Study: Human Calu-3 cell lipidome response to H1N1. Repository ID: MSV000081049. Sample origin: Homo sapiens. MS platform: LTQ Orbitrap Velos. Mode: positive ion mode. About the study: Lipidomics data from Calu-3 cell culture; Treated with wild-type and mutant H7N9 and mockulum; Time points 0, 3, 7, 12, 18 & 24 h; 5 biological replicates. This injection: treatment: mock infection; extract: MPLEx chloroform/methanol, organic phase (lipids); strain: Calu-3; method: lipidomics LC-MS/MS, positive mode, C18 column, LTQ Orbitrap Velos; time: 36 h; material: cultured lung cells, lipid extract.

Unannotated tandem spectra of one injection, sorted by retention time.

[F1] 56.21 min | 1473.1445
(720.7653, 100),(1112.6727, 71),(721.6544, 65),(771.2095, 26),(747.6569, 26),(734.6626, 19),(751.7573, 19),(1114.4025, 19),(719.4422, 16),(702.2837, 16),(1204.4916, 16),(746.6500, 11),(724.6010, 10),(764.8756, 9),(744.6676, 9),(1113.3331, 8),(748.5641, 8),(736.6102, 7),(906.6302, 6),(750.2137, 6),(749.4742, 6),(770.2943, 5),(1214.5159, 3),(646.9809, 2),(1262.6750, 2)

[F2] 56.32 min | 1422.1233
(1422.1326, 100),(718.5588, 16),(758.7142, 5),(1189.4412, 3),(683.9264, 2)

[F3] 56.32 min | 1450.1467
(184.0729, 100),(1297.1985, 17),(1268.5155, 11),(890.9875, 7),(1076.1704, 6),(1262.2006, 6),(461.5421, 6),(1403.5709, 6),(320.8993, 6),(382.3746, 5),(423.4325, 5),(1070.1356, 5),(822.8490, 5),(1191.3151, 5),(833.2419, 5),(156.0487, 5),(1286.8698, 5),(687.8670, 5),(280.9247, 5),(547.4346, 5),(610.4165, 5),(986.4417, 5),(342.2636, 4),(1262.4287, 4)

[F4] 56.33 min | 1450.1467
(746.7457, 100),(929.7550, 51),(732.6029, 41),(718.6426, 37),(720.5784, 27),(930.7776, 27),(704.6624, 23),(760.7772, 20),(747.4399, 18),(745.7855, 18),(744.6019, 17),(703.7059, 15),(707.1137, 14),(730.6262, 12),(341.3215, 12),(854.6293, 12),(734.6848, 10),(721.5216, 9),(931.7964, 9),(915.8945, 7),(734.0283, 6),(748.5884, 6),(889.8799, 4),(706.4772, 4),(664.8103, 2)

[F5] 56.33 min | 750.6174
(184.0731, 100),(185.0768, 47),(186.0775, 45),(187.0811, 11),(124.9999, 3)

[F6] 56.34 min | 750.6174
(184.0049, 100),(185.0253, 57),(186.0133, 32),(187.0442, 20),(387.3355, 10),(364.3145, 8),(390.1760, 6),(733.6384, 5),(188.0218, 3),(740.3453, 3),(653.4844, 3),(361.3325, 3),(359.2203, 2),(392.4067, 2)

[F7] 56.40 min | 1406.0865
(703.5402, 100),(364.2278, 53),(702.6208, 51),(704.6078, 45),(562.7346, 19),(927.0101, 13),(1373.6365, 11),(339.3261, 11),(1360.9535, 10),(925.8984, 9),(924.7996, 7),(563.5398, 7),(463.3731, 4),(340.1083, 3)

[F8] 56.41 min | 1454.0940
(720.6766, 100),(721.6568, 93),(734.5540, 89),(733.8007, 65),(732.6610, 64),(747.6524, 54),(746.6225, 50),(748.6746, 47),(706.8735, 44),(707.6698, 27),(890.8738, 22),(916.6783, 18),(917.5529, 16),(720.0382, 15),(806.0468, 14),(708.5328, 13),(924.8638, 12),(752.5796, 12),(1198.6869, 11),(761.7948, 10),(762.6884, 9),(857.6237, 9),(356.2639, 6),(722.7480, 6),(561.7209, 6),(760.6901, 5),(390.1736, 4),(702.6408, 4)

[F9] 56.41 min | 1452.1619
(720.7426, 100),(706.6339, 74),(746.6941, 71),(732.6710, 42),(721.7018, 14),(748.6443, 12),(734.5458, 9),(705.6223, 9),(915.8539, 8),(760.5676, 7),(817.7277, 7),(889.8131, 6),(1078.3601, 6),(903.6703, 6),(928.9457, 5),(831.7809, 5),(750.8472, 4),(916.8687, 3),(747.5012, 3),(733.4486, 3),(707.2554, 3),(924.6527, 2),(718.8315, 2),(930.2992, 2)

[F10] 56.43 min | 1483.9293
(947.5659, 100),(721.5953, 95),(735.1649, 86),(1475.8999, 86),(735.7957, 72),(1111.6252, 68),(751.7082, 59),(746.7914, 56),(736.5153, 56),(722.7730, 55),(948.4680, 54),(761.5941, 49),(775.5483, 43),(1124.9836, 38),(1159.1978, 37),(763.7999, 35),(747.7753, 34),(871.8728, 28),(923.8027, 27),(724.1516, 23),(919.5990, 19),(762.8622, 19),(387.0049, 18),(1465.6913, 15),(1467.4607, 15),(1336.9321, 14),(1283.6213, 7),(382.9606, 3)

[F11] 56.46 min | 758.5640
(294.2608, 100),(617.6389, 27),(184.0290, 21),(295.3074, 11),(296.3270, 5),(448.3916, 5),(634.6965, 4),(635.4613, 3),(699.4584, 2),(604.5817, 2)

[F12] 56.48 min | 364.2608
(266.3193, 100),(267.3220, 23),(163.1275, 4)

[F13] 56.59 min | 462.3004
(155.0102, 100),(462.2958, 87),(308.2945, 56),(265.2518, 55),(419.2527, 14),(339.2877, 12),(247.2406, 10),(149.0228, 9),(95.0856, 4),(286.8181, 4),(148.8580, 4),(103.0303, 4),(141.0648, 3)

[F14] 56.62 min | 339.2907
(339.2865, 100),(247.1394, 17),(137.1036, 14),(123.0149, 6),(147.1054, 5),(149.1763, 3)

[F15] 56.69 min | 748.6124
(184.0207, 100),(185.0038, 28),(186.0161, 12)

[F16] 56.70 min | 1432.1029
(729.5791, 100),(728.6036, 74),(730.6107, 67),(704.7454, 51),(390.2099, 46),(703.6105, 46),(952.9186, 42),(702.6414, 36),(364.3232, 34),(391.2909, 27),(952.0491, 23),(563.6434, 19),(1291.1068, 15),(588.5068, 13),(561.5903, 12),(339.2798, 10),(340.2602, 9),(589.6842, 9),(365.3615, 7),(701.9979, 6),(392.3340, 6),(587.7123, 5),(562.6412, 5),(394.4097, 4),(981.2728, 4),(684.6844, 4),(954.3994, 3),(950.9822, 3)

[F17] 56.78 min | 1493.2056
(746.6270, 100),(747.6464, 36),(760.6584, 17),(929.6779, 8),(761.6744, 6),(772.6615, 4),(930.7051, 4),(1433.1637, 3),(720.5956, 3),(1434.1821, 3)

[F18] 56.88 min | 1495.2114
(747.6282, 100),(748.6290, 90),(746.6259, 44),(749.6231, 29),(762.6595, 14),(761.6341, 13),(931.7568, 9),(760.6938, 8),(930.7458, 6),(1436.2373, 5),(773.6660, 5),(763.7249, 5),(774.6884, 4),(721.6810, 4),(722.5762, 4),(932.7904, 4),(929.7000, 4),(1435.1943, 3),(720.6876, 3),(775.6190, 2),(833.9224, 2)

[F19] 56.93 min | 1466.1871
(746.6107, 100),(720.5902, 91),(760.6384, 15),(734.6608, 13),(929.7432, 9),(903.7147, 7),(747.6136, 7),(1407.1370, 6),(719.7657, 5),(718.5638, 4),(721.5718, 3),(748.7354, 2)

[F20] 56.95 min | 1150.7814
(778.1808, 100),(869.5081, 39),(872.0013, 20),(563.7645, 20),(771.2722, 20),(1133.1079, 19),(490.5522, 18),(882.1729, 16),(464.4270, 16),(1091.7020, 15),(1013.7799, 12),(932.6053, 8),(642.8929, 7),(385.3600, 5)

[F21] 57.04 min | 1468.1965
(747.6468, 100),(721.6489, 100),(746.6907, 86),(720.6453, 77),(748.6442, 27),(722.6973, 26),(760.6482, 18),(761.6530, 17),(734.6445, 14),(735.6425, 13),(930.8064, 13),(929.7600, 9),(1409.2288, 8),(904.7676, 8),(903.7026, 8),(1408.1986, 7),(736.7522, 5),(762.7269, 5),(905.7599, 4),(931.7444, 3)

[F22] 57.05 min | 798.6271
(183.9947, 100),(184.9809, 27),(739.6259, 13),(186.0712, 10),(657.6481, 5),(755.4961, 4),(591.6185, 3),(613.6906, 2)

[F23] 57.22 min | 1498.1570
(748.6415, 100),(1125.4957, 60),(1138.0094, 59),(749.6555, 54),(746.6392, 41),(1230.7494, 34),(747.7067, 27),(768.7982, 25),(751.7816, 20),(1124.8673, 20),(763.4878, 18),(735.8036, 16),(750.6807, 15),(764.4888, 15),(762.4893, 14),(778.8836, 14),(734.6612, 13),(765.7753, 12),(776.7796, 12),(709.7221, 11),(341.1165, 11),(725.3879, 11),(721.6102, 10),(720.7260, 10),(752.6386, 10),(723.4637, 9),(775.6266, 9),(1439.5315, 8)

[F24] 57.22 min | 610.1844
(285.0097, 100),(355.0702, 62),(221.0844, 55),(149.0449, 50),(299.0616, 41),(281.0512, 35),(400.9846, 27),(239.0950, 23),(266.9992, 19),(344.9767, 16),(418.9952, 14),(167.0553, 10),(225.0428, 7),(415.0369, 5),(268.9783, 5),(326.9658, 5),(147.0656, 4),(359.0283, 3),(339.0383, 3)

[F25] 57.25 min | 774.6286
(184.0079, 100),(185.0386, 25),(731.5823, 16),(186.0895, 10),(633.5171, 3),(651.7114, 3)

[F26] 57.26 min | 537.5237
(281.2997, 100),(225.2597, 39),(141.1614, 18),(155.1878, 16),(239.2756, 14),(127.0778, 11),(438.2903, 9),(263.2191, 9),(297.3263, 8),(165.0185, 7),(169.1797, 7),(481.7225, 6),(257.1739, 5),(313.2691, 4),(167.1303, 4),(470.8955, 3),(298.3702, 3),(123.0859, 2)

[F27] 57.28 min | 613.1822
(358.0681, 100),(357.0678, 95),(356.0709, 82),(355.0704, 40),(221.0843, 36),(149.0449, 32),(285.0097, 24),(286.0101, 23),(287.0070, 23),(223.0810, 20),(222.0845, 20),(300.0625, 16),(301.0592, 15),(282.0515, 14),(403.9829, 14),(418.0345, 14),(239.0950, 14),(283.0479, 13),(288.0074, 12),(402.9824, 12),(281.0512, 12),(299.0616, 12),(240.0953, 11),(302.0594, 10),(284.0490, 9),(421.9926, 9),(241.0916, 9),(151.0415, 9)

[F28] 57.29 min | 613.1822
(357.1599, 100),(358.0962, 94),(355.1389, 56),(355.9017, 52),(269.2542, 32),(418.1118, 32),(327.3231, 28),(141.0500, 24),(372.0408, 23),(287.2264, 20),(358.8956, 20),(308.2742, 20),(343.3594, 19),(213.1324, 19),(199.1496, 18),(309.1347, 18),(374.0932, 14),(551.2336, 13),(291.2588, 13),(207.1655, 12),(268.0299, 11),(247.1078, 11),(288.3612, 10),(502.4320, 10),(230.0690, 9),(591.5663, 9),(113.1487, 9),(132.9333, 8)

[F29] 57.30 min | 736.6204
(612.6604, 100),(590.5956, 83),(736.6152, 37),(589.7357, 36),(498.5545, 20),(184.0286, 18),(295.2969, 13),(294.1856, 12),(591.6405, 11),(453.6589, 9),(611.6406, 8),(638.4468, 8),(496.7118, 7),(613.8209, 6),(296.3618, 3),(373.3978, 2),(326.3145, 2)

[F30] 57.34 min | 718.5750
(184.1188, 100)

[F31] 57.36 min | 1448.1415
(579.5743, 100),(728.5636, 100),(720.8033, 53),(746.6528, 44),(605.6287, 23),(364.2450, 21),(748.9407, 18),(970.8629, 17),(747.7018, 16),(1146.7693, 13),(770.6342, 10),(532.1963, 8),(657.5396, 6),(462.4629, 6),(882.2122, 5),(663.3362, 4),(392.2267, 3)

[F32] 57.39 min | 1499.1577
(773.5845, 100),(772.6383, 70),(747.6570, 41),(614.6611, 21),(746.6859, 20),(605.6688, 18),(1141.8922, 17),(796.7523, 16),(754.6518, 16),(755.6698, 14),(629.5244, 13),(748.8433, 11),(1140.4894, 11),(1127.4890, 11),(736.6250, 10),(1442.0980, 10),(630.5660, 9),(797.7839, 9),(606.5884, 8),(631.5848, 8),(656.6819, 8),(657.4587, 7),(392.3608, 7),(1458.0768, 7),(1339.4972, 6),(973.4847, 6),(756.7699, 6),(1441.2465, 6)

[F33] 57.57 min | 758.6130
(184.0566, 100),(699.8091, 17),(635.6518, 15),(634.5408, 8),(504.3739, 7),(561.8828, 5),(464.4311, 5),(490.1620, 4),(494.5291, 4),(465.3645, 4),(198.0850, 3),(518.5044, 3),(745.9865, 3),(741.0066, 3)

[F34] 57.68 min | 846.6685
(787.5891, 100),(705.5177, 79),(184.0462, 31),(663.7845, 10),(634.0646, 9),(464.3792, 6),(828.7026, 5),(309.0616, 5),(310.0455, 4),(580.4033, 4),(518.5222, 3),(661.6976, 3),(734.5067, 3),(704.4202, 2)

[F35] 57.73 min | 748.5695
(607.6143, 100),(183.9950, 41),(606.6180, 13),(184.9964, 8),(605.6273, 8),(185.9838, 4)

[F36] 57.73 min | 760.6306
(184.0657, 100),(636.7512, 11),(624.8040, 8),(577.6570, 7),(744.3724, 3)

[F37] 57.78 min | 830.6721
(489.3444, 100),(490.3242, 77),(491.2339, 64),(745.4768, 42),(771.9840, 30),(184.0114, 27),(485.4404, 25),(605.4855, 24),(812.3889, 17),(462.4277, 16),(492.4063, 12),(546.4139, 5)

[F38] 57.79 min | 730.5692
(184.0729, 100),(338.2763, 23),(339.2823, 14),(366.3072, 11),(340.2922, 11),(589.5522, 9),(337.2724, 8),(341.2971, 5),(95.0858, 5),(97.1009, 4),(123.1163, 3),(295.3182, 3),(367.3110, 3),(365.2996, 3),(166.9786, 3),(366.8738, 2),(299.1369, 2),(394.8132, 2),(294.7910, 2),(440.8504, 2),(160.1745, 2),(438.8739, 2),(438.8476, 2)

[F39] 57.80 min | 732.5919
(184.0483, 100),(609.5933, 84),(587.8409, 22),(478.3189, 9),(690.6523, 7),(266.2603, 7),(569.7222, 6),(608.5778, 3)

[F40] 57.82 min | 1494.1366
(747.6414, 100),(746.6768, 66),(606.6224, 54),(605.6151, 38),(748.6351, 34),(607.6190, 24),(773.6808, 21),(720.7019, 17),(721.7368, 16),(772.6930, 11),(760.6961, 9),(761.7314, 9),(774.7275, 5),(930.7932, 5),(929.7775, 4),(722.6761, 4),(1434.2924, 3),(1435.3920, 3),(788.7547, 2),(762.6648, 2),(956.7351, 2),(787.7827, 2),(735.6378, 2)

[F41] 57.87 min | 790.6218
(184.0230, 100),(185.0263, 32),(186.0054, 13),(605.5940, 8)

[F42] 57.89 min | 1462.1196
(605.5353, 100),(716.6527, 73),(746.6516, 58),(982.7533, 26),(718.6554, 15),(1403.1655, 15),(744.7063, 15),(706.5052, 14),(575.6293, 14),(683.6093, 11),(968.9635, 8),(772.5874, 7),(364.2882, 7),(981.9667, 7),(955.8270, 6),(720.6825, 6),(1279.1562, 6),(631.7049, 5),(606.3882, 5),(1379.9703, 5),(1402.4773, 5),(907.5590, 3),(698.8041, 3),(938.1255, 3),(758.6725, 3),(941.8350, 2),(902.7782, 2),(730.7420, 2)

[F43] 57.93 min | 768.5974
(709.5917, 100),(725.6113, 50),(627.6273, 21),(712.2565, 3),(768.5898, 3)

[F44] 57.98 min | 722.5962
(184.0731, 100),(185.0767, 26),(186.0774, 11),(722.5980, 3)

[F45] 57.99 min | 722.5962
(598.4993, 100),(576.4662, 59),(600.0064, 53),(602.4377, 37),(693.7288, 36),(402.4441, 36),(401.3120, 35),(577.6493, 26),(678.5493, 24),(186.2019, 18),(521.6562, 11),(704.7101, 11),(383.3263, 6)

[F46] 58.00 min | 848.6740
(183.9735, 100),(789.5762, 15),(790.5935, 8),(665.4782, 7),(750.7289, 5),(566.3105, 4),(830.6952, 3),(635.5582, 3),(832.6373, 3),(536.4875, 2)

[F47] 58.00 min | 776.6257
(184.0731, 100),(185.0767, 30),(186.0775, 27),(164.0079, 7),(120.9661, 6),(187.0815, 5),(733.5129, 4),(635.5342, 3),(124.9999, 3),(613.5539, 2)

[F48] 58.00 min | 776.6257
(733.6029, 100),(183.9869, 28),(392.3000, 27),(591.5259, 23),(635.6809, 22),(385.2272, 15),(653.6351, 14),(185.0426, 12),(758.4781, 12),(414.1965, 8),(185.9812, 7),(678.6808, 4),(412.2906, 3),(483.3488, 3),(635.0092, 3),(633.5399, 3),(440.4139, 3),(187.0372, 3),(613.6190, 2),(592.1395, 2)

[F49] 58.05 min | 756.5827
(184.0730, 100),(364.2924, 55),(697.5145, 54),(365.2953, 33),(363.2890, 32),(392.3240, 26),(551.5420, 18),(146.9816, 18),(393.3267, 17),(756.5880, 16),(391.3195, 13),(615.5688, 6),(95.0856, 5),(366.3071, 5),(573.5369, 4),(394.2979, 4),(367.3100, 3),(295.3177, 3),(109.1015, 2),(573.4589, 2)

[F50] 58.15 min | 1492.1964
(746.5920, 100),(772.6248, 29),(605.5647, 27),(720.6925, 26),(760.6553, 13),(747.5770, 7),(929.7351, 6),(1433.1820, 6),(734.6716, 5),(786.6578, 5),(773.7163, 4),(903.7777, 3),(744.7065, 3)

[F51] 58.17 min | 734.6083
(184.0118, 100),(611.6190, 20),(589.5289, 11),(185.0000, 4),(593.5516, 2)
